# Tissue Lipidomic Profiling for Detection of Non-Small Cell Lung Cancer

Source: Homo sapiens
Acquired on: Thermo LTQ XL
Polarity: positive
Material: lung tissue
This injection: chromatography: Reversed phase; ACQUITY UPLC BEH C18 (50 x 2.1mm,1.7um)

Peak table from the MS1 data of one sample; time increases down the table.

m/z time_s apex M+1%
611.3824 170 5.0e5 -
661.4891 170 5.0e5 -
510.4516 171 2.0e6 32
589.4401 171 1.9e6 -
463.3778 171 1.3e6 29
614.4161 171 7.4e5 49
733.5200 171 7.2e5 -
574.4681 171 5.5e5 -
814.5213 172 4.9e6 48
489.3126 172 1.6e6 33
578.4168 172 9.3e5 46
930.6088 172 4.9e5 -
935.5613 172 4.7e5 -
953.5720 173 1.7e6 61
772.6127 173 7.7e5 -
546.3906 173 6.8e5 -
913.5813 173 6.2e5 60
732.5166 174 1.8e6 -
801.5425 174 1.1e6 -
674.4738 174 6.2e5 -
626.3922 174 6.1e5 49
687.5055 175 4.7e5 -
435.3467 177 2.6e6 29
728.5880 177 7.8e5 43
415.3892 177 4.7e5 -
937.5795 178 1.4e6 62
259.1691 178 9.7e5 -
915.5962 178 8.7e5 70
146.9802 178 7.4e5 -
122.0714 178 7.0e5 -
818.5179 178 6.9e5 -
932.6237 179 3.5e6 63
764.5442 179 3.4e6 43
429.4047 179 7.3e5 -
523.3986 179 6.4e5 -
319.2266 179 5.6e5 -
709.4881 179 5.2e5 68
505.3890 179 4.6e5 -
372.2603 180 1.1e6 -
540.4261 180 1.0e6 47
684.5619 180 9.3e5 44
545.3812 180 6.9e5 -
714.5134 180 6.9e5 -
979.5865 180 5.6e5 81
678.4442 180 4.9e5 -
195.1227 180 4.8e5 -
586.4679 181 3.3e6 42
146.1651 181 2.0e6 -
674.4946 181 2.0e6 -
749.5510 181 1.7e6 -
144.9821 181 1.4e6 -
536.4672 181 1.2e6 38
592.4688 183 3.2e6 35
585.3662 183 2.7e6 33
453.3249 183 1.5e6 -
703.2134 183 1.3e6 70
606.4851 183 1.2e6 46
386.3991 183 6.2e5 -
939.5944 185 3.3e6 55
955.5690 185 2.4e6 50
702.2128 185 1.5e6 -
802.5561 185 9.7e5 53
632.5001 185 8.2e5 61
768.5145 185 5.7e5 -
366.1088 185 4.8e5 -
443.4036 185 4.4e5 -
746.5332 186 6.2e6 46
582.3935 186 4.8e6 29
642.4362 186 1.5e6 48
1084.7098 186 1.0e6 -
103.8475 186 9.2e5 -
717.5155 186 7.3e5 -
587.3481 186 6.7e5 -
1106.7000 186 6.5e5 -
860.6558 186 6.3e5 -
103.9590 186 5.6e5 -
266.1725 186 4.5e5 -
675.4990 187 5.3e5 -
666.5296 187 5.0e5 -
461.3622 187 4.8e5 -
640.5353 188 8.8e5 -
883.5315 188 6.4e5 -
487.3335 188 6.1e5 -
619.6135 189 1.9e6 -
647.6440 189 1.5e6 -
596.5094 189 1.0e6 -
844.6609 189 8.2e5 -
621.6283 189 8.2e5 -
571.3978 189 7.0e5 -
804.5515 189 6.5e5 -
1104.6863 189 5.0e5 -
513.5353 189 4.9e5 -
845.5386 189 4.6e5 -
488.3943 190 4.7e6 31
595.4069 190 1.8e6 31
606.4463 190 1.6e6 -
327.2525 190 1.4e6 -
1108.7181 190 1.4e6 63
584.5044 190 1.1e6 -
240.2320 190 8.8e5 -
